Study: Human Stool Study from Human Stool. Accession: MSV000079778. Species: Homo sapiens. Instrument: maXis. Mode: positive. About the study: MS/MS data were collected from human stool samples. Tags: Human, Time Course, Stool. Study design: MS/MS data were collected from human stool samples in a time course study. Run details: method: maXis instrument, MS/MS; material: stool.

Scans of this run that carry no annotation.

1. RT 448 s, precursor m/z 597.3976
180.114 (999), 181.114 (561), 305.201 (294), 126.097 (87), 306.203 (62), 182.115 (44), 303.184 (43)

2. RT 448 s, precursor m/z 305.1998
180.108 (999), 120.087 (189), 143.100 (168), 162.098 (154), 138.098 (152), 107.089 (147), 122.101 (118), 181.115 (109), 153.074 (108), 219.108 (106), 242.204 (97), 103.081 (96), 133.106 (94), 93.072 (92), 109.108 (90), 267.020 (89), 175.089 (85), 121.086 (83), 165.061 (83), 188.152 (83), 121.100 (79), 162.144 (77), 173.144 (77), 159.008 (75), 149.101 (74), 237.050 (74), 301.127 (74), 137.133 (73), 139.100 (73), 218.141 (73), 106.077 (70), 109.054 (70), 119.091 (70), 173.104 (70), 202.035 (70), 145.104 (69)

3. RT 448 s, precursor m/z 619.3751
315.182 (999), 202.093 (702), 327.182 (331), 180.109 (277), 316.185 (203), 619.374 (170), 148.079 (163), 203.095 (93), 328.186 (71), 349.157 (51), 181.113 (49), 367.169 (45)

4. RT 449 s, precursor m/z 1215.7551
619.376 (999), 315.182 (340), 620.378 (298), 327.182 (151), 316.185 (60), 621.380 (58), 202.093 (54)

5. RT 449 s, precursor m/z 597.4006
180.115 (999), 181.114 (807), 305.201 (313), 126.097 (139), 306.203 (82), 182.115 (58), 138.097 (52)

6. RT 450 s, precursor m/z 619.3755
315.182 (999), 202.093 (639), 180.109 (300), 327.182 (287), 619.374 (211), 316.185 (189), 148.080 (137), 328.185 (74), 203.094 (71), 349.158 (60), 367.169 (57), 181.113 (45)

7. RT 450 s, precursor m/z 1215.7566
619.376 (999), 315.182 (335), 620.378 (258), 327.183 (145), 316.184 (58), 621.379 (54), 202.092 (52)

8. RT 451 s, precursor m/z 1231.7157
635.339 (999), 1231.718 (497), 510.249 (448), 636.342 (398), 456.234 (191), 511.253 (121), 349.158 (104), 637.346 (95), 367.169 (77), 331.148 (72), 180.109 (70), 466.255 (44), 939.527 (42), 457.241 (42)

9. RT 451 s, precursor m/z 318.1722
180.109 (999), 206.058 (907), 224.070 (607), 242.081 (287), 121.097 (257), 243.082 (173), 181.112 (159), 134.029 (156), 222.050 (145), 204.043 (142), 170.049 (137), 137.066 (134), 210.053 (133), 95.088 (126), 143.085 (125), 207.061 (119), 225.059 (117), 134.097 (116), 111.087 (115), 283.258 (115), 162.071 (114), 240.059 (106), 138.074 (105), 157.108 (101), 137.095 (99), 161.057 (98), 205.131 (93), 286.187 (93), 110.077 (92), 163.036 (92), 200.070 (92), 215.091 (92), 91.057 (90), 175.116 (90), 217.181 (90), 229.122 (90)

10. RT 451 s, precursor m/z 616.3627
315.181 (999), 202.091 (588), 327.181 (346), 180.109 (327), 148.079 (168), 316.183 (77), 349.157 (57)

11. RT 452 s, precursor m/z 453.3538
180.106 (999), 349.159 (548), 224.074 (365), 145.107 (343), 160.078 (325), 367.168 (284), 413.281 (259), 181.108 (241), 193.166 (232), 203.186 (232), 355.282 (224), 119.089 (212), 175.155 (199), 257.171 (196), 199.156 (194), 247.166 (194), 271.236 (191), 145.074 (188), 205.202 (186), 211.154 (179), 161.089 (178), 215.188 (176), 189.168 (173), 201.172 (173), 213.177 (173), 168.107 (171), 149.138 (168), 217.166 (166), 435.265 (166), 331.141 (164), 159.121 (163), 183.119 (161), 133.111 (156), 161.136 (148), 451.336 (148), 130.069 (146)

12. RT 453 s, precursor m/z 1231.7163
635.340 (999), 1231.716 (506), 510.246 (444), 636.340 (358), 456.235 (177), 511.252 (134), 349.156 (109), 155.077 (100), 180.108 (84), 637.339 (82), 331.144 (70), 633.318 (59), 305.202 (56), 276.120 (54), 638.349 (52), 457.237 (46), 639.335 (45), 1229.706 (45), 467.259 (44), 619.368 (40)

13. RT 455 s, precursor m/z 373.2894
135.122 (999), 147.122 (862), 357.294 (818), 133.106 (792), 161.138 (704), 119.090 (588), 107.089 (552), 175.154 (397), 149.139 (373), 263.214 (372), 109.107 (356), 247.179 (347), 201.172 (337), 275.210 (320), 121.105 (299), 145.108 (295), 187.155 (271), 173.139 (237), 261.195 (237), 195.144 (236), 203.186 (218), 159.123 (217), 91.058 (215), 153.098 (210), 95.089 (205), 339.287 (205), 131.090 (190), 162.137 (190), 207.144 (188), 321.278 (180), 358.292 (174), 221.160 (173), 203.154 (172), 215.187 (170), 229.203 (168), 134.108 (166)

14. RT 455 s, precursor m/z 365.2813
365.280 (999), 347.275 (130), 151.127 (78), 121.107 (75), 165.081 (74), 131.087 (72), 348.267 (72), 131.052 (71), 232.148 (70), 107.088 (68), 243.076 (67), 281.168 (67), 241.127 (65), 283.217 (58), 304.159 (58), 363.324 (56), 185.136 (55), 317.186 (54), 94.908 (54), 161.142 (54), 230.133 (54), 200.143 (53), 213.109 (53), 267.006 (53), 249.089 (51), 173.101 (50), 239.111 (50), 131.072 (49), 180.109 (49), 194.212 (49), 111.064 (48), 239.224 (47), 271.188 (47), 167.090 (47), 189.099 (47), 236.114 (47)

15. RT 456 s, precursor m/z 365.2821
365.280 (999), 347.263 (245), 145.105 (165), 195.127 (157), 345.248 (147), 348.272 (142), 180.111 (133), 123.047 (126), 160.123 (125), 168.104 (121), 238.184 (116), 163.081 (110), 285.139 (100), 161.148 (99), 271.193 (97), 175.150 (96), 229.087 (94), 127.045 (88), 124.050 (86), 187.150 (85), 281.122 (85), 298.188 (85), 194.115 (84), 216.160 (84), 200.123 (83), 205.138 (83), 110.079 (81), 137.033 (81), 183.077 (81), 333.204 (81), 136.094 (80), 201.107 (80), 219.104 (80), 222.128 (80), 247.141 (80), 363.248 (80)

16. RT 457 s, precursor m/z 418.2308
130.071 (999), 289.167 (908), 301.167 (450), 295.153 (412), 229.143 (307), 161.137 (229), 149.138 (210), 168.109 (199), 203.190 (170), 302.164 (162), 230.150 (154), 363.314 (153), 145.106 (147), 259.159 (146), 135.120 (141), 159.121 (141), 131.074 (138), 152.077 (138), 199.157 (137), 180.106 (128), 137.102 (126), 269.193 (126), 197.139 (124), 105.076 (123), 235.095 (123), 290.172 (119), 381.335 (115), 185.144 (113), 150.095 (109), 216.186 (109), 213.170 (108), 255.218 (107), 111.079 (104), 256.218 (104), 211.157 (103), 296.165 (101)

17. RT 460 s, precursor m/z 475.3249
475.325 (999), 149.104 (207), 180.106 (157), 151.080 (120), 173.106 (117), 177.096 (115), 121.105 (113), 191.149 (112), 191.114 (99), 233.167 (96), 473.307 (93), 381.332 (93), 199.160 (89), 215.154 (87), 241.171 (87), 459.372 (86), 145.108 (83), 165.098 (81), 301.235 (81), 137.136 (80), 135.126 (79), 163.118 (75), 175.158 (74), 240.188 (74), 159.117 (73), 231.157 (73), 209.139 (71), 217.168 (71), 134.114 (67), 205.163 (66), 251.181 (65), 166.096 (64), 325.252 (64), 419.199 (64), 137.159 (63), 254.214 (63)

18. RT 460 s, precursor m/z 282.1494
201.062 (999), 115.060 (759), 143.056 (599), 135.050 (444), 171.050 (327), 173.073 (238), 225.100 (223), 150.104 (219), 124.997 (185), 143.092 (158), 151.040 (153), 197.143 (146), 171.088 (137), 202.067 (134), 99.074 (132), 151.097 (132), 254.080 (130), 115.078 (122), 164.158 (122), 188.114 (122), 260.146 (122), 231.099 (120), 241.200 (120), 124.075 (118), 233.167 (118), 275.086 (118), 106.009 (117), 163.158 (117), 203.121 (117), 259.150 (117), 72.913 (115), 129.080 (115), 207.061 (115), 229.928 (115), 196.805 (113), 100.089 (111)

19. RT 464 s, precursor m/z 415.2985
415.298 (999), 357.294 (950), 147.121 (686), 161.139 (677), 107.091 (614), 159.122 (551), 133.107 (500), 109.105 (493), 201.172 (445), 135.120 (439), 119.090 (380), 243.224 (330), 215.186 (315), 381.323 (299), 413.274 (290), 187.155 (284), 121.104 (263), 255.225 (263), 149.136 (259), 273.229 (256), 181.126 (248), 130.091 (241), 131.092 (238), 185.138 (238), 281.231 (234), 261.190 (230), 173.139 (227), 283.261 (227), 245.200 (225), 130.069 (223), 143.087 (223), 263.207 (221), 95.092 (220), 175.155 (218), 195.140 (212), 144.104 (205)

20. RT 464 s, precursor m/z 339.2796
180.109 (999), 224.066 (564), 280.275 (370), 321.263 (309), 206.055 (288), 242.080 (265), 120.086 (247), 169.107 (229), 173.141 (185), 133.104 (169), 193.113 (164), 201.173 (164), 181.110 (159), 123.087 (158), 295.209 (149), 225.072 (146), 177.165 (138), 162.099 (136), 207.103 (135), 294.254 (135), 241.128 (133), 281.105 (130), 261.149 (128), 262.948 (128), 175.159 (123), 99.062 (120), 222.130 (120), 152.130 (119), 253.095 (119), 270.071 (119), 282.136 (117), 110.980 (115), 201.994 (115), 209.133 (115), 243.203 (114), 138.096 (112)

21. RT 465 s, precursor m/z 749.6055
357.292 (999), 180.108 (645), 358.295 (333), 456.268 (172), 305.199 (136), 457.266 (122), 293.196 (119), 149.138 (114), 339.277 (101), 168.108 (97), 331.181 (93), 164.076 (91), 243.219 (89), 321.271 (87), 229.206 (85), 147.121 (84), 357.177 (83), 359.294 (81), 209.161 (79), 357.210 (75), 175.152 (74), 181.052 (71), 119.089 (68), 195.141 (67), 258.110 (67), 358.209 (66), 161.139 (65), 287.155 (65), 414.170 (65), 359.229 (63), 126.059 (61), 181.112 (61), 453.180 (60), 360.236 (60), 387.235 (60), 403.252 (60)

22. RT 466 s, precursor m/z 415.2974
357.293 (999), 415.299 (548), 358.295 (529), 147.123 (472), 161.137 (358), 135.123 (352), 121.105 (350), 215.189 (348), 201.171 (341), 211.157 (257), 105.075 (253), 149.137 (241), 187.155 (235), 173.139 (233), 123.119 (228), 247.174 (228), 225.168 (219), 185.137 (213), 109.106 (208), 213.168 (207), 235.177 (196), 107.089 (194), 131.089 (187), 175.156 (185), 339.281 (185), 263.214 (183), 413.292 (182), 133.107 (177), 261.192 (176), 207.144 (171), 321.274 (169), 229.201 (167), 145.107 (165), 221.158 (163), 148.123 (162), 399.330 (159)

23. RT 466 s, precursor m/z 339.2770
180.109 (999), 206.058 (414), 224.071 (373), 105.072 (303), 252.145 (237), 331.151 (225), 120.084 (220), 213.177 (184), 280.269 (181), 147.123 (176), 222.059 (162), 321.272 (155), 145.106 (145), 242.081 (141), 324.075 (130), 259.065 (128), 108.983 (124), 159.124 (123), 113.103 (119), 259.148 (118), 227.189 (116), 265.207 (114), 215.190 (112), 85.030 (111), 123.051 (111), 135.031 (111), 151.076 (111), 313.130 (111), 147.052 (109), 157.118 (109), 239.185 (109), 251.183 (109), 131.083 (107), 135.124 (107), 138.102 (107), 181.112 (107)

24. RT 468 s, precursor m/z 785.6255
357.294 (999), 358.297 (276), 339.282 (161), 375.304 (94), 340.286 (54), 359.300 (42)

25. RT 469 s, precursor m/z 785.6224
357.293 (999), 358.296 (303), 339.281 (193), 375.304 (90), 321.267 (55), 340.286 (52), 376.304 (52), 359.300 (47), 135.123 (47), 161.137 (46), 195.145 (44), 261.194 (42)

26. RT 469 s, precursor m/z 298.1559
141.076 (999), 169.071 (757), 227.078 (754), 180.110 (490), 197.065 (412), 131.052 (333), 199.083 (257), 103.057 (238), 108.086 (199), 168.109 (160), 98.067 (159), 121.092 (156), 170.072 (139), 115.059 (137), 150.096 (123), 126.093 (117), 154.082 (114), 124.081 (111), 119.093 (108), 215.106 (103), 166.091 (102), 189.175 (98), 155.057 (85), 285.179 (85), 167.074 (84), 142.077 (80), 61.928 (73), 136.112 (72), 205.040 (72), 106.144 (71), 179.061 (71), 227.195 (71), 215.072 (70), 231.085 (70), 116.032 (69), 156.098 (68)

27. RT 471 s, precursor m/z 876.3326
487.320 (999), 180.108 (503), 126.060 (480), 489.301 (469), 373.290 (416), 485.302 (392), 276.117 (340), 355.278 (306), 488.323 (267), 205.078 (238), 391.299 (232), 491.316 (216), 240.105 (214), 163.067 (213), 413.286 (212), 583.275 (199), 258.111 (194), 449.303 (184), 489.370 (180), 168.105 (170), 488.231 (161), 109.034 (159), 309.267 (159), 489.359 (157), 484.305 (154), 874.504 (148), 310.273 (147), 168.070 (146), 462.289 (143), 475.305 (142), 483.360 (142), 835.509 (140), 476.192 (137), 531.310 (137), 453.319 (133), 838.535 (133)

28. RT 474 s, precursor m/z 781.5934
373.287 (999), 309.268 (871), 355.274 (710), 391.300 (529), 356.279 (281), 374.292 (267), 337.265 (266), 310.274 (254), 180.110 (205), 392.302 (203), 338.269 (195), 357.294 (172), 319.255 (136), 393.270 (94), 351.301 (93), 311.283 (84), 161.138 (76), 247.182 (72), 235.146 (68), 291.169 (66), 606.434 (66), 327.278 (64), 199.092 (63), 389.239 (62), 205.128 (61), 227.189 (60), 328.182 (58), 387.204 (57), 437.251 (57), 139.078 (56), 202.091 (56), 215.189 (56), 395.261 (56), 388.308 (55), 219.148 (54), 120.085 (53)

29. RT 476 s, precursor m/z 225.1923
225.193 (999), 99.047 (116), 125.064 (109), 120.893 (93), 133.018 (87), 137.097 (81), 149.028 (80), 135.948 (76), 139.078 (75), 184.156 (75), 124.083 (73), 138.107 (70), 98.077 (69), 119.051 (69), 171.090 (68), 141.082 (67), 124.121 (66), 107.094 (65), 126.900 (65), 178.089 (65), 210.060 (65), 93.071 (64), 135.089 (64), 127.086 (61), 179.021 (60), 122.094 (59), 171.917 (59), 97.939 (58), 111.044 (58), 113.070 (58), 179.064 (57), 203.818 (57), 179.003 (56), 193.124 (55), 115.011 (53), 169.145 (53)

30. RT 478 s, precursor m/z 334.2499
334.250 (999), 123.048 (232), 112.080 (144), 137.067 (66), 189.099 (49), 138.093 (44), 107.053 (41), 131.088 (41), 108.086 (40), 147.099 (39), 163.076 (37), 113.081 (36), 224.209 (35), 124.049 (33), 139.120 (33), 242.079 (32), 224.064 (32), 168.143 (31), 137.051 (30), 173.142 (30), 230.092 (29), 121.068 (29), 125.050 (29), 145.108 (29), 251.166 (29), 109.034 (29), 121.103 (29), 159.090 (29), 170.036 (29), 174.106 (29), 193.113 (29), 255.213 (29), 305.112 (29), 125.110 (28), 223.093 (28), 229.134 (28)
